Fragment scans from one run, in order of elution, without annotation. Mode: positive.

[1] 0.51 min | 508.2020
Ion m/z	Relative intensity
167.0891	12
166.0860	100
149.0596	7
131.0496	6
121.0841	10
120.0805	89

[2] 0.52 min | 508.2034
Ion m/z	Relative intensity
167.0886	10
166.0857	100
149.0602	7
121.0838	10
120.0802	93

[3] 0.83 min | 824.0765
Ion m/z	Relative intensity
645.0195	5
644.0110	26
623.0300	13
622.0286	100
205.0979	15
204.0555	7
203.0525	46
200.2399	5
188.0703	20

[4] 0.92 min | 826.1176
Ion m/z	Relative intensity
644.0095	8
623.0320	15
622.0300	100
205.0970	15
203.0520	15
188.0699	27

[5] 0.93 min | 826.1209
Ion m/z	Relative intensity
644.0104	10
623.0304	17
622.0298	100
205.0965	14
203.0530	18
189.0742	5
188.0705	27

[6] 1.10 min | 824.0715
Ion m/z	Relative intensity
645.0078	6
644.0098	69
623.0319	10
622.0289	84
365.1062	6
205.0992	11
204.0554	12
203.0520	100
200.2376	16
188.0698	18

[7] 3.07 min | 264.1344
Ion m/z	Relative intensity
206.0860	4
205.0871	43
204.1022	100
189.0790	24
187.0736	5
177.0916	5
145.0649	41
137.0579	4
117.0701	24

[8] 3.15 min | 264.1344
Ion m/z	Relative intensity
206.0882	5
205.0871	40
204.1021	100
190.0617	5
189.0776	23
187.0762	5
175.0746	4
146.0672	5
145.0644	42
137.0591	4
117.0697	28
115.0537	4

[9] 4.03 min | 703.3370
Ion m/z	Relative intensity
703.3349	100
701.3922	53
701.3279	7
644.0113	6
558.3028	8
557.2956	31
542.3011	4
541.3014	16
540.2903	5
539.2888	10
512.3010	6
511.2907	14
395.2696	3
322.1855	4
321.1812	41
292.1711	6
291.1702	48
275.1776	11
251.1046	3
250.1090	20
249.1213	3
220.0972	37
219.1131	5
204.1027	6
193.0475	7
163.0369	6
147.0428	12
129.1384	5

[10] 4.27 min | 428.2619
Ion m/z	Relative intensity
287.0535	20
265.1506	9
251.1394	5
248.1301	8
234.1134	5
178.0567	8
177.0542	100
177.0103	5
163.0385	30
149.0580	7
145.0287	47
135.0457	9
133.0855	12
89.0606	13

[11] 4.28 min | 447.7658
Ion m/z	Relative intensity
446.2103	20
445.2046	100
335.0973	4
334.0833	6
333.0828	29
133.0889	7

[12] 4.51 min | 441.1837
Ion m/z	Relative intensity
365.2597	8
321.1831	10
292.1992	4
292.1727	7
291.1705	22
251.1116	6
250.1058	15
220.0981	31
204.1038	10
194.0526	5
193.0500	38
164.0422	11
163.0390	100
161.0237	18
155.1169	5
148.0482	5
147.0434	12
145.0295	11
135.0436	19
133.0278	16
129.1389	8
117.0339	10
112.1117	5

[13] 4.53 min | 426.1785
Ion m/z	Relative intensity
365.2539	7
292.1745	5
291.1705	21
221.0984	5
220.0961	30
164.0424	13
163.0389	100
145.0259	8
135.0439	15
129.1378	8
117.0334	7

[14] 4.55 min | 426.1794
Ion m/z	Relative intensity
365.2553	5
291.1705	18
221.1020	5
220.0963	31
164.0427	9
163.0390	100
145.0285	12
135.0432	11
129.1383	5
117.0317	4

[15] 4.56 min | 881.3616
Ion m/z	Relative intensity
881.3634	9
721.3362	10
720.3324	44
719.3291	100
558.2996	4
557.2974	13
527.2874	6
321.1810	5
291.1704	7

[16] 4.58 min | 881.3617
Ion m/z	Relative intensity
881.3624	11
721.3360	11
720.3319	42
719.3293	100
689.3201	5
558.3014	5
557.2958	13
527.2858	4
321.1813	7
291.1712	7

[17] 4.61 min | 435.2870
Ion m/z	Relative intensity
433.2715	21
291.1702	10
250.1114	7
220.0967	10
193.0498	13
177.0593	7
163.0401	27
161.0230	6
149.0233	6
147.0437	14
133.0267	8
125.0918	6
124.0577	11
123.0551	100

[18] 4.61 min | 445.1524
Ion m/z	Relative intensity
445.1516	12
403.1993	15
322.1772	5
321.1804	13
292.1758	13
291.1747	12
255.0215	8
250.1067	14
222.1055	6
221.0969	13
220.0956	16
195.0559	9
194.0531	13
193.0502	27
177.0540	12
165.0459	6
164.0433	38
163.0385	100
161.0226	18
146.0305	6
145.0298	13
136.0447	7
135.0427	22
133.0298	16
117.0342	11
112.1123	6

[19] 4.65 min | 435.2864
Ion m/z	Relative intensity
433.2691	5
349.2631	5
321.1785	5
292.1747	6
291.1695	26
291.1325	6
275.1746	5
250.1084	13
221.0973	6
220.0970	39
194.0532	7
193.0497	18
177.0531	26
164.0398	9
163.0390	98
161.0233	17
147.0440	34
145.0290	27
135.0439	22
133.0278	19
129.1389	13
125.0951	7
123.0550	100
119.0493	10
117.0333	10

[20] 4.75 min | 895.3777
Ion m/z	Relative intensity
895.3815	25
735.3486	11
734.3461	49
733.3447	100
721.3433	5
720.3331	21
719.3282	43
715.3254	4
704.3394	5
703.3336	10
701.3162	10
571.3122	5
558.2985	5
557.2990	13
321.1809	7
291.1692	8
220.0974	6
177.0525	6

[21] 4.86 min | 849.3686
Ion m/z	Relative intensity
849.3761	34
705.3409	15
704.3383	44
703.3353	95
691.3171	8
690.3237	28
689.3207	80
688.3406	40
687.3380	100
686.3262	8
685.3302	23
669.3222	6
658.3281	6
657.3234	13
607.2624	5
606.2456	13
557.3052	5
542.3065	8
541.3013	18
527.2875	17
511.2993	5
495.2934	6
321.1817	13
291.1706	21
275.1755	11
220.0957	17
204.1039	6
163.0391	7

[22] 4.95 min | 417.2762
Ion m/z	Relative intensity
417.2768	31
275.1774	4
250.1042	4
204.1044	6
193.0487	4
147.0434	32
124.0619	4
123.0548	100
119.0491	5
112.1112	4
106.0291	5

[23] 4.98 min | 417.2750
Ion m/z	Relative intensity
417.2747	44
147.0434	12
124.0569	8
123.0554	100

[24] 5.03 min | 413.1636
Ion m/z	Relative intensity
413.1640	13
204.1008	5
147.0428	23
123.0552	100

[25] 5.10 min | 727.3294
Ion m/z	Relative intensity
474.3673	12
473.3619	31
456.3577	12
455.3534	45
443.3568	6
438.3412	12
437.3406	39
426.3333	6
425.3424	16
419.3358	16
413.6585	5
413.1606	9
331.1006	24
231.1756	11
211.0581	6
203.1812	7
189.1669	11
170.0471	6
169.0491	92
163.0603	21
159.0278	6
149.1304	7
145.0512	16
141.0159	16
139.0394	16
127.0385	36
110.0318	17
109.0282	100

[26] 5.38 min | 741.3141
Ion m/z	Relative intensity
741.3129	100
539.0966	5
524.1154	6
523.1279	36
497.0789	22
489.2437	7
488.7348	8
488.2301	22
479.2281	7
477.0926	5
462.1400	5
461.1373	7
458.2266	5
443.1143	5
441.0909	12
423.0747	10
381.0685	4
363.0615	6
347.0920	16
331.1073	10
303.0555	4
269.0637	4
170.0542	5
169.0497	63
145.0510	4
139.0376	10
127.0379	20
109.0287	38

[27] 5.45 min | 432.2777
Ion m/z	Relative intensity
432.2823	5
430.2799	13
165.0936	5
139.0581	6
138.0551	100
137.0648	5
136.0614	64
133.0630	6

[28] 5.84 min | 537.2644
Ion m/z	Relative intensity
519.3316	9
518.3262	42
500.7299	5
500.3119	6
500.2445	10
481.0854	6
279.0388	6
258.1104	8
189.1657	5
185.0773	6
184.0733	100
161.1363	4
125.0012	9
104.1069	24

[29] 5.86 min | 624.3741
Ion m/z	Relative intensity
622.0291	100
540.0065	11
477.9902	5

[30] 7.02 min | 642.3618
Ion m/z	Relative intensity
639.4614	5
559.3210	10
558.3172	37
541.3087	5
540.3093	15
341.2929	7
340.2934	20
339.2892	100
327.0970	12
294.0746	10
220.0372	9
206.1035	6
188.0900	26
152.0718	5
140.0696	13
122.0594	4

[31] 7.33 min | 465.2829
Ion m/z	Relative intensity
465.2821	100
463.2665	3
409.2969	4
337.2080	6
263.2374	3
165.0757	3
147.0651	4
129.0537	9
121.1055	3

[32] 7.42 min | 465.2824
Ion m/z	Relative intensity
465.2836	100
337.2048	6
263.2397	3

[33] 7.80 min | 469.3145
Ion m/z	Relative intensity
469.3147	100
467.2989	27
283.1671	5

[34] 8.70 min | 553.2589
Ion m/z	Relative intensity
553.2568	100
419.1752	5

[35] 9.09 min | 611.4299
Ion m/z	Relative intensity
611.4285	100
609.4173	4
608.4684	2
597.4537	3
595.5448	2
593.4207	4
592.3500	5
591.3463	6
573.3267	3
336.2254	5
335.2221	23
333.2061	5
328.2293	8
327.2270	44
327.0969	5
321.2422	2
318.2129	5
317.2086	18
315.1923	3
309.0892	6
291.0769	7
151.1147	2

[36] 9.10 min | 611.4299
Ion m/z	Relative intensity
611.4304	100
609.4105	4
609.3522	5
597.4496	5
591.3509	7
335.2227	25
335.1807	6
333.2022	5
327.2297	8
327.1016	7
319.2256	4
318.2147	3
317.2113	22
315.1926	4
309.0828	6
291.0844	5
277.2182	9
151.1137	4

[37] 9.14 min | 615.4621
Ion m/z	Relative intensity
615.4592	52
613.4464	100
613.3143	4
612.4368	7
598.4494	6
597.4526	14
335.2192	15
333.2059	10
319.2254	6

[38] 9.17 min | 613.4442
Ion m/z	Relative intensity
613.4449	100
611.4324	52
598.4591	5
597.4526	9
595.4307	6
337.2421	4
336.2206	4
335.2209	26
334.2066	6
333.2043	19
317.2104	6
316.1977	4
315.1963	4
261.2228	5

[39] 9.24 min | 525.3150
Ion m/z	Relative intensity
525.3116	26
248.0880	19
247.0867	100

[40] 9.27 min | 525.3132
Ion m/z	Relative intensity
525.3105	28
522.5998	5
248.0914	27
247.0866	100

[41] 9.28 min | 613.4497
Ion m/z	Relative intensity
613.4466	100
611.4277	13
335.2209	24
334.2048	5
333.2061	16
319.2202	4
317.2103	4
151.1185	3

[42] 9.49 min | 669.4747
Ion m/z	Relative intensity
669.4717	100
667.4520	7
666.5029	4
622.0317	10
598.4147	3
391.2460	7
357.1984	3
335.2620	3
335.2229	6
317.2157	2
116.0704	4

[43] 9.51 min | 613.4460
Ion m/z	Relative intensity
613.4458	100
611.4305	36
597.4532	2
595.4318	4
373.2754	2
337.2360	5
336.2212	2
335.2205	14
334.2072	9
333.2042	46
319.2264	5
315.1934	2
277.2188	2
275.2020	2
275.1617	4
235.1326	6
225.1114	2

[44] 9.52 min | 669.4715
Ion m/z	Relative intensity
669.4718	100
667.4558	8
666.4958	2
622.0311	3
392.2583	1
391.2434	5
336.2238	1
335.2197	4
333.2085	1
317.2068	1

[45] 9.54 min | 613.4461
Ion m/z	Relative intensity
613.4458	100
611.4302	21
373.2750	3
355.0669	3
337.2368	9
336.2249	3
335.2204	19
334.2085	11
333.2048	68
319.2229	12
317.2113	7
275.1654	4
245.1534	3
235.1314	8
225.1102	5

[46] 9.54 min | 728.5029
Ion m/z	Relative intensity
728.5021	49
726.5150	8
725.4643	5
670.4299	12
669.4282	36
553.3414	5
546.4355	17
545.4341	42
429.3534	8
164.9913	9
146.9819	100

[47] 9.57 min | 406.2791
Ion m/z	Relative intensity
406.2796	47
127.0395	7
126.0377	100

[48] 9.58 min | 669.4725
Ion m/z	Relative intensity
669.4705	22
667.4578	100
622.0262	8
374.2424	6
373.2431	9
317.2091	19

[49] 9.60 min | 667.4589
Ion m/z	Relative intensity
667.4559	100
665.4924	2
665.4336	3
622.0291	6
374.2491	2
373.2367	6
317.2081	6

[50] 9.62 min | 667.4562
Ion m/z	Relative intensity
667.4578	100
665.4370	4
622.0270	8
373.2368	5
317.2086	5

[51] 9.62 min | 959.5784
Ion m/z	Relative intensity
959.5691	100
681.3434	8
599.4242	3
336.2592	4
335.2555	7
292.1190	2
263.2338	2

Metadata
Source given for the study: food metagenome
Acquired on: maXis
Preparation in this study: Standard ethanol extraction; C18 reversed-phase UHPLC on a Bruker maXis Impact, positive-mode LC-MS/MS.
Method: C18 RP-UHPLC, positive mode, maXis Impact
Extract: ethanol
Material: Nekton recovering supplement for insect eating birds
Dataset: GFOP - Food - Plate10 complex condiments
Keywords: Global FoodOmics, GFOP, food, complex, condiment, metabolome
